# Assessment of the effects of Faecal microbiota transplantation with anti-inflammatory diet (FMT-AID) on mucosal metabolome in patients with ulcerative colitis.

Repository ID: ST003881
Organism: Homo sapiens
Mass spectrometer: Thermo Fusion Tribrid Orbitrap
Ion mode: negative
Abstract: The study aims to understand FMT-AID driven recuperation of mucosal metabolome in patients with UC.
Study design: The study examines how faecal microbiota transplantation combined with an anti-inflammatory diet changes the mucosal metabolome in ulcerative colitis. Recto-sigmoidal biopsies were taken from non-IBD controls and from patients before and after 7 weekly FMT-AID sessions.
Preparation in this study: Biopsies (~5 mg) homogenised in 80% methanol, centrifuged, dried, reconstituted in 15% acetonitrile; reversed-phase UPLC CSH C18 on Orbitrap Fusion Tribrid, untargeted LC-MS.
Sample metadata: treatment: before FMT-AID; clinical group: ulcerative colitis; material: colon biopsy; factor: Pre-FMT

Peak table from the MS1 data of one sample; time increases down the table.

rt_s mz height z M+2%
258 497.5691 9.1e3 - -
258 402.1998 7.5e3 - -
258 175.0612 7.3e3 - -
260 138.9874 3.1e4 - -
260 422.9873 2.7e4 - -
260 404.9823 2.4e4 - -
260 126.0308 1.7e4 - -
260 336.0952 1.6e4 - -
260 313.9979 1.6e4 - -
260 390.0824 1.5e4 - -
260 187.0612 1.5e4 - -
260 274.1411 1.0e4 - -
260 472.9697 1.0e4 - -
260 588.0755 7.4e3 - -
260 237.9166 6.8e3 - -
262 245.1144 1.1e5 1 -
262 300.0467 6.8e4 - -
262 351.0560 6.0e4 - -
262 616.0915 3.6e4 - -
262 337.0445 3.3e4 - -
262 430.0046 2.9e4 - -
262 213.1245 2.5e4 - -
262 158.0458 2.2e4 - -
262 246.9943 2.2e4 - -
262 186.9295 1.9e4 - -
262 360.0715 1.7e4 - -
262 496.0554 1.6e4 - -
262 265.0045 1.6e4 - -
262 159.0298 1.4e4 - -
262 423.9877 1.3e4 - -
262 89.0260 1.3e4 - -
262 184.9930 9.7e3 - -
262 353.0206 9.4e3 - -
262 306.9990 9.0e3 - -
264 428.0678 8.9e4 1 -
264 362.0173 8.4e4 1 -
264 354.9998 8.4e4 1 -
264 593.1471 6.9e4 - -
264 312.0025 4.5e4 - -
264 431.0760 3.7e4 - -
264 310.0022 3.3e4 - -
264 249.0494 2.8e4 - -
264 542.0609 2.6e4 - -
264 263.9971 2.4e4 - -
264 351.0054 2.2e4 - -
264 299.0539 2.2e4 - -
264 376.9818 2.1e4 - -
264 368.0341 2.1e4 - -
264 165.0418 2.0e4 - -
264 318.0101 1.8e4 - -
264 278.0522 1.4e4 - -
264 147.0450 1.3e4 - -
264 88.0039 1.3e4 - -
264 481.0908 1.3e4 - -
264 217.1194 1.2e4 - -
264 114.0559 1.1e4 - -
264 436.0217 1.1e4 - -
264 360.9565 1.1e4 - -
264 137.9911 8.4e3 - -
264 112.0039 7.1e3 - -
266 437.5826 6.5e4 2 -
266 435.1259 3.2e4 - -
266 300.1818 3.1e4 - -
266 238.9129 2.3e4 - -
266 393.1234 2.3e4 - -
266 426.0688 2.0e4 - -
266 633.0871 1.9e4 - -
266 399.1511 1.6e4 - -
266 244.1304 1.5e4 - -
266 677.0957 1.2e4 - -
266 497.9923 1.2e4 - -
266 192.0336 1.2e4 - -
266 173.0089 1.0e4 - -
266 379.9901 1.0e4 - -
267 639.1187 8.8e4 - -
267 112.0402 7.0e4 - -
267 445.5801 6.7e4 2 -
267 609.1082 6.2e4 - -
267 296.1002 5.4e4 - -
267 655.1137 4.7e4 - -
267 65.2362 2.8e4 - -
267 628.3316 2.3e4 - -
267 143.0712 1.4e4 - -
267 497.1020 1.3e4 - -
267 88.0120 1.0e4 - -
267 289.9434 8.8e3 - -
267 85.0293 8.7e3 - -
267 237.0617 7.6e3 - -
269 91.0131 3.8e4 - -
269 395.0070 2.9e4 - -
269 274.9957 2.4e4 - -
269 98.0246 1.3e4 - -
269 476.0934 8.0e3 - -
269 113.0606 7.7e3 - -
269 300.1566 7.1e3 - -
271 405.0360 9.6e4 - -
271 659.1474 9.0e4 1 -
271 422.0262 4.4e4 - -
271 470.2258 3.4e4 - -
271 418.0135 3.1e4 - -
271 196.9853 1.8e4 - -
271 327.0948 1.3e4 - -
271 205.9327 1.1e4 - -
271 316.0399 9.1e3 - -
271 127.0035 8.1e3 - -
271 90.9081 6.2e3 - -
273 462.2209 4.0e4 - -
273 366.1308 2.0e4 - -
273 702.2859 1.6e4 - -
273 319.9761 8.3e3 - -
274 258.0055 4.2e4 - -
274 241.0831 4.2e4 - -
274 277.0598 4.1e4 - -
274 294.0846 4.0e4 - -
274 304.0789 3.6e4 - -
274 615.3113 2.5e4 - -
274 371.9011 2.5e4 - -
274 301.1520 9.3e3 - -
274 156.0301 9.1e3 - -
274 403.8787 8.4e3 - -
274 91.2350 6.7e3 - -
276 460.1075 1.1e4 - -
276 284.1618 1.1e4 - -
276 359.8712 1.0e4 - -
276 331.1626 9.5e3 - -
276 198.0408 8.0e3 - -
276 199.0013 7.6e3 - -
276 422.9415 7.2e3 - -
278 205.0718 3.6e4 - -
278 320.0519 1.7e4 - -
278 353.1832 1.6e4 - -
278 154.9747 1.2e4 - -
278 490.8175 9.0e3 - -
278 326.9038 8.1e3 - -
278 150.0262 7.7e3 - -
278 326.1247 7.6e3 - -
280 91.0128 4.4e4 - -
280 225.8974 2.6e4 - -
280 160.9391 1.3e4 - -
280 270.1461 1.2e4 - -
280 141.0556 1.1e4 - -
280 208.9343 1.1e4 - -
280 322.0604 9.7e3 - -
280 174.9811 5.7e3 - -
282 595.1425 9.1e4 1 -
282 123.0086 4.9e4 - -
282 299.0635 3.3e4 - -
282 201.1245 2.6e4 - -
282 289.8856 1.7e4 - -
282 275.9188 1.4e4 - -
282 447.2099 8.8e3 - -
282 73.0293 8.6e3 - -
282 76.0119 6.7e3 - -
283 158.0822 1.1e5 - -
283 239.9031 1.1e5 - -
283 225.0881 9.7e4 - -
283 611.1373 6.0e4 1 -
283 257.9138 3.1e4 - -
283 314.1724 2.8e4 - -
283 423.0019 1.4e4 - -
283 477.5660 1.1e4 - -
283 281.0782 1.0e4 - -
283 143.9327 8.7e3 - -
283 640.1029 8.5e3 - -
283 252.9036 7.9e3 - -
283 283.9135 7.6e3 - -
283 168.0302 6.9e3 - -
283 132.8677 5.9e3 - -
285 267.0737 5.1e4 - -
285 187.1088 1.6e4 - -
285 291.8652 1.1e4 - -
285 233.9469 1.1e4 - -
285 142.9532 9.0e3 - -
285 150.9823 8.3e3 - -
285 118.0508 6.2e3 - -
285 244.0287 6.0e3 - -
287 449.5883 6.1e4 2 -
287 353.8962 2.6e4 - -
287 353.1468 2.2e4 - -
287 365.8837 2.0e4 - -
287 673.0796 1.9e4 - -
287 331.0914 1.8e4 - -
287 249.0631 1.6e4 - -
287 154.9748 1.3e4 - -
287 186.9037 8.9e3 - -
287 320.8866 7.6e3 - -
287 325.9013 7.2e3 - -
287 163.8973 7.0e3 - -
287 213.0439 5.6e3 - -
289 380.1467 2.0e4 - -
289 444.2466 1.8e4 - -
289 245.0967 1.6e4 - -
289 291.8838 1.4e4 - -
289 238.9969 1.2e4 - -
289 380.0155 8.8e3 - -
289 159.1026 7.7e3 - -
289 240.9030 7.2e3 - -
289 396.8914 6.2e3 - -
290 146.9232 3.8e4 - -
290 303.9137 3.8e4 - -
